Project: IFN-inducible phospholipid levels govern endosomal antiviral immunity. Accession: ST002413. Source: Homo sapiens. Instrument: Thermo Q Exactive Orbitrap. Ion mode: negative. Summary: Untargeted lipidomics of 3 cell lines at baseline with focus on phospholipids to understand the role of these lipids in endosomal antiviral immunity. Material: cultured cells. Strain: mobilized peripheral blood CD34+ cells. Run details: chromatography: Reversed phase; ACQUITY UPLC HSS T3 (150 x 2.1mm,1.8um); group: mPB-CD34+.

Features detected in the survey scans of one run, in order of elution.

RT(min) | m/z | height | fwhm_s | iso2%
7.98 | 303.9625 | 3.8e3 | 9 | -
7.99 | 651.3427 | 2.0e4 | 23 | -
7.99 | 325.1676 | 1.7e4 | 15 | -
7.99 | 471.3347 | 1.0e4 | 11 | -
7.99 | 209.1186 | 5.1e3 | 55 | -
7.99 | 461.1591 | 4.3e3 | 18 | -
7.99 | 234.9823 | 3.9e3 | 4 | -
8.01 | 453.2910 | 8.5e3 | 3 | -
8.01 | 255.2473 | 6.3e3 | 10 | -
8.01 | 371.1572 | 6.0e3 | 51 | -
8.01 | 1281.0036 | 4.6e3 | 9 | -
8.01 | 309.2814 | 3.8e3 | 8 | -
8.02 | 168.0663 | 3.9e3 | 5 | -
8.02 | 437.1094 | 3.9e3 | 8 | -
8.04 | 457.3192 | 2.2e4 | 6 | -
8.04 | 325.1681 | 1.3e4 | 8 | -
8.04 | 387.0278 | 5.5e3 | 16 | -
8.04 | 311.1514 | 4.8e3 | 6 | -
8.04 | 337.2380 | 3.9e3 | 6 | -
8.05 | 291.0088 | 8.5e3 | 20 | -
8.05 | 1165.9908 | 6.1e3 | 46 | -
8.05 | 157.8716 | 5.9e3 | 22 | -
8.05 | 166.9934 | 4.2e3 | 8 | -
8.05 | 832.6108 | 3.8e3 | 5 | -
8.06 | 232.0621 | 4.0e3 | 24 | -
8.06 | 150.0555 | 4.0e3 | 30 | -
8.07 | 580.3414 | 5.9e3 | 3 | -
8.07 | 497.3176 | 5.8e3 | 3 | -
8.07 | 150.0667 | 1.5e4 | 7 | -
8.07 | 297.0485 | 9.8e3 | 3 | -
8.07 | 349.2764 | 6.8e3 | 7 | -
8.07 | 487.2872 | 6.6e3 | 5 | -
8.07 | 535.3063 | 6.1e3 | 17 | -
8.07 | 506.2907 | 5.6e3 | 3 | -
8.07 | 301.2185 | 5.2e3 | 5 | -
8.07 | 425.1826 | 4.9e3 | 10 | -
8.08 | 366.9949 | 4.1e3 | 8 | -
8.08 | 255.0886 | 3.8e3 | 11 | -
8.09 | 324.1560 | 1.1e4 | 104 | -
8.10 | 437.2694 | 8.6e3 | 43 | -
8.10 | 447.0658 | 8.5e3 | 5 | -
8.11 | 355.2294 | 4.2e3 | 5 | -
8.12 | 481.3014 | 9.0e3 | 4 | -
8.12 | 257.9258 | 6.6e3 | 65 | -
8.12 | 325.2762 | 6.2e3 | 19 | -
8.12 | 249.0784 | 5.2e3 | 5 | -
8.12 | 593.1625 | 4.2e3 | 5 | -
8.12 | 156.0662 | 3.8e3 | 7 | -
8.13 | 341.2710 | 1.7e4 | 5 | -
8.13 | 338.1965 | 6.6e3 | 5 | -
8.13 | 585.4945 | 5.8e3 | 6 | -
8.13 | 268.2374 | 5.5e3 | 10 | -
8.13 | 195.8553 | 5.0e3 | 45 | -
8.13 | 299.2240 | 3.9e3 | 17 | -
8.14 | 613.3984 | 2.7e4 | 5 | -
8.14 | 327.2554 | 1.4e4 | 7 | -
8.14 | 353.1441 | 1.4e4 | 5 | -
8.14 | 321.2057 | 1.3e4 | 5 | -
8.14 | 335.2221 | 1.2e4 | 5 | -
8.14 | 503.2997 | 8.0e3 | 5 | -
8.14 | 255.2476 | 6.3e3 | 13 | -
8.14 | 294.1360 | 5.1e3 | 4 | -
8.14 | 309.2812 | 4.2e3 | 12 | -
8.14 | 403.2094 | 4.0e3 | 3 | -
8.15 | 257.2132 | 5.1e3 | 47 | -
8.15 | 159.0662 | 4.9e3 | 36 | -
8.15 | 1380.9963 | 4.4e3 | 8 | -
8.15 | 599.3829 | 3.9e3 | 5 | -
8.17 | 325.1684 | 1.2e4 | 6 | -
8.17 | 385.2377 | 8.0e3 | 3 | -
8.17 | 412.3449 | 7.2e3 | 6 | -
8.17 | 371.2219 | 7.2e3 | 3 | -
8.17 | 403.1599 | 6.2e3 | 3 | -
8.17 | 311.1515 | 5.6e3 | 24 | -
8.17 | 227.0418 | 4.3e3 | 31 | -
8.17 | 438.2726 | 3.9e3 | 7 | -
8.17 | 210.0668 | 3.9e3 | 16 | -
8.18 | 192.1143 | 4.9e3 | 15 | -
8.18 | 158.9387 | 4.8e3 | 26 | -
8.18 | 398.3288 | 4.8e3 | 4 | -
8.18 | 243.2247 | 4.5e3 | 8 | -
8.18 | 258.9018 | 4.2e3 | 3 | -
8.18 | 186.1216 | 4.1e3 | 35 | -
8.19 | 349.2433 | 1.6e4 | 4 | -
8.19 | 391.2551 | 1.1e4 | 5 | -
8.19 | 325.1519 | 8.9e3 | 45 | -
8.19 | 224.0284 | 6.4e3 | 3 | -
8.19 | 293.2500 | 6.1e3 | 18 | -
8.19 | 165.0406 | 5.7e3 | 3 | -
8.19 | 225.0258 | 5.3e3 | 3 | -
8.19 | 207.1393 | 4.9e3 | 46 | -
8.19 | 413.1869 | 4.5e3 | 9 | -
8.19 | 1281.0044 | 4.5e3 | 7 | -
8.19 | 355.1597 | 4.0e3 | 5 | -
8.19 | 350.3080 | 3.9e3 | 7 | -
8.19 | 167.1074 | 3.8e3 | 7 | -
8.20 | 428.3398 | 2.5e4 | 6 | -
8.20 | 239.0604 | 2.5e4 | 4 | -
8.20 | 414.3240 | 1.4e4 | 7 | -
8.20 | 385.1732 | 7.7e3 | 39 | -
8.20 | 241.1201 | 4.3e3 | 4 | -
8.20 | 157.0114 | 3.9e3 | 7 | -
8.22 | 509.3539 | 4.8e3 | 10 | -
8.22 | 430.3916 | 4.2e3 | 4 | -
8.22 | 209.1186 | 4.2e3 | 7 | -
8.22 | 279.1646 | 4.1e3 | 15 | -
8.23 | 237.1868 | 4.6e3 | 18 | -
8.24 | 288.9487 | 5.0e3 | 62 | -
8.24 | 307.0790 | 5.0e3 | 9 | -
8.24 | 493.3577 | 4.8e3 | 4 | -
8.24 | 163.0397 | 4.3e3 | 6 | -
8.25 | 255.1612 | 4.5e3 | 25 | -
8.27 | 270.9760 | 7.5e3 | 157 | -
8.27 | 296.2607 | 4.7e3 | 13 | -
8.27 | 256.2009 | 3.9e3 | 25 | -
8.27 | 410.2485 | 4.2e3 | 18 | -
8.27 | 271.1927 | 4.0e3 | 12 | -
8.27 | 407.9169 | 3.9e3 | 7 | -
8.28 | 325.1691 | 7.2e3 | 12 | -
8.28 | 222.9520 | 4.4e3 | 3 | -
8.28 | 437.1093 | 4.2e3 | 10 | -
8.28 | 580.2135 | 4.1e3 | 16 | -
8.28 | 171.0272 | 3.9e3 | 5 | -
8.30 | 383.3183 | 7.8e3 | 5 | -
8.30 | 255.2472 | 5.9e3 | 5 | -
8.30 | 466.3044 | 4.3e3 | 11 | -
8.30 | 205.1096 | 4.1e3 | 5 | -
8.31 | 487.2872 | 5.1e3 | 5 | -
8.31 | 255.0888 | 4.0e3 | 9 | -
8.32 | 224.9331 | 3.9e3 | 3 | -
8.33 | 452.9557 | 4.0e3 | 6 | -
8.34 | 332.1754 | 3.7e4 | 20 | -
8.34 | 436.2851 | 1.3e4 | 5 | -
8.34 | 516.2210 | 3.9e3 | 7 | -
8.35 | 370.9522 | 4.0e3 | 10 | -
8.36 | 302.9643 | 4.6e3 | 16 | -
8.36 | 311.1881 | 4.1e3 | 3 | -
8.37 | 295.1386 | 5.3e3 | 36 | -
8.37 | 196.0253 | 5.1e3 | 35 | -
8.37 | 202.9398 | 4.3e3 | 8 | -
8.38 | 687.3395 | 9.2e3 | 17 | -
8.38 | 519.1514 | 6.5e3 | 37 | -
8.38 | 323.2219 | 5.7e3 | 22 | -
8.38 | 160.0724 | 5.4e3 | 63 | -
8.38 | 209.9493 | 4.0e3 | 4 | -
8.38 | 352.9795 | 3.9e3 | 17 | -
8.38 | 161.0352 | 3.8e3 | 6 | -
8.39 | 355.2868 | 8.9e3 | 4 | -
8.39 | 373.0120 | 6.1e3 | 96 | -
8.39 | 380.1611 | 4.6e3 | 18 | -
8.39 | 361.2377 | 4.5e3 | 5 | -
8.39 | 268.0695 | 4.4e3 | 53 | -
8.39 | 494.2135 | 4.0e3 | 13 | -
8.39 | 167.1074 | 4.0e3 | 7 | -
8.41 | 473.3080 | 2.3e4 | 4 | -
8.41 | 205.9283 | 6.0e3 | 44 | -
8.41 | 309.2067 | 5.0e3 | 5 | -
8.41 | 337.2068 | 4.9e3 | 10 | -
8.41 | 192.9115 | 4.3e3 | 18 | -
8.41 | 195.1027 | 4.2e3 | 5 | -
8.41 | 181.0869 | 4.1e3 | 30 | -
8.42 | 405.2243 | 1.2e4 | 5 | -
8.42 | 627.4142 | 1.0e4 | 7 | -
8.42 | 255.2472 | 6.4e3 | 11 | -
8.42 | 341.3075 | 4.5e3 | 6 | -
8.42 | 437.1092 | 4.3e3 | 10 | -
8.42 | 403.1293 | 4.2e3 | 8 | -
8.42 | 256.2008 | 3.9e3 | 7 | -
8.43 | 667.3594 | 5.8e3 | 18 | -
8.43 | 269.1519 | 5.0e3 | 18 | -
8.43 | 150.0555 | 4.2e3 | 25 | -
8.43 | 439.9378 | 3.8e3 | 4 | -
8.44 | 341.1440 | 8.4e3 | 7 | -
8.44 | 529.3148 | 5.7e3 | 4 | -
8.44 | 1380.9976 | 5.2e3 | 12 | -
8.44 | 313.2398 | 4.8e3 | 19 | -
8.45 | 150.0667 | 2.0e4 | 5 | -
8.45 | 180.8785 | 7.2e3 | 11 | -
8.45 | 846.6258 | 6.8e3 | 19 | -
8.45 | 470.2699 | 5.4e3 | 22 | -
8.45 | 301.2185 | 5.3e3 | 6 | -
8.45 | 299.1603 | 4.3e3 | 16 | -
8.46 | 315.1827 | 4.0e3 | 9 | -
8.47 | 564.3465 | 7.9e3 | 2 | -
8.47 | 410.2488 | 5.8e3 | 18 | -
8.47 | 193.0871 | 4.5e3 | 23 | -
8.48 | 306.1361 | 7.1e3 | 3 | -
8.48 | 220.9554 | 5.2e3 | 172 | -
8.48 | 353.3075 | 4.6e3 | 4 | -
8.48 | 153.0553 | 4.3e3 | 13 | -
8.48 | 473.2842 | 4.2e3 | 9 | -
8.48 | 701.4184 | 3.8e3 | 5 | -
8.49 | 150.0668 | 2.9e4 | 4 | -
8.49 | 164.0826 | 2.0e4 | 4 | -
8.49 | 166.0870 | 1.1e4 | 10 | -
8.49 | 176.0827 | 1.0e4 | 9 | -
8.49 | 255.1361 | 9.9e3 | 9 | -
8.49 | 163.0873 | 9.6e3 | 8 | -
8.49 | 655.4246 | 9.4e3 | 4 | -
8.49 | 420.3232 | 7.3e3 | 3 | -
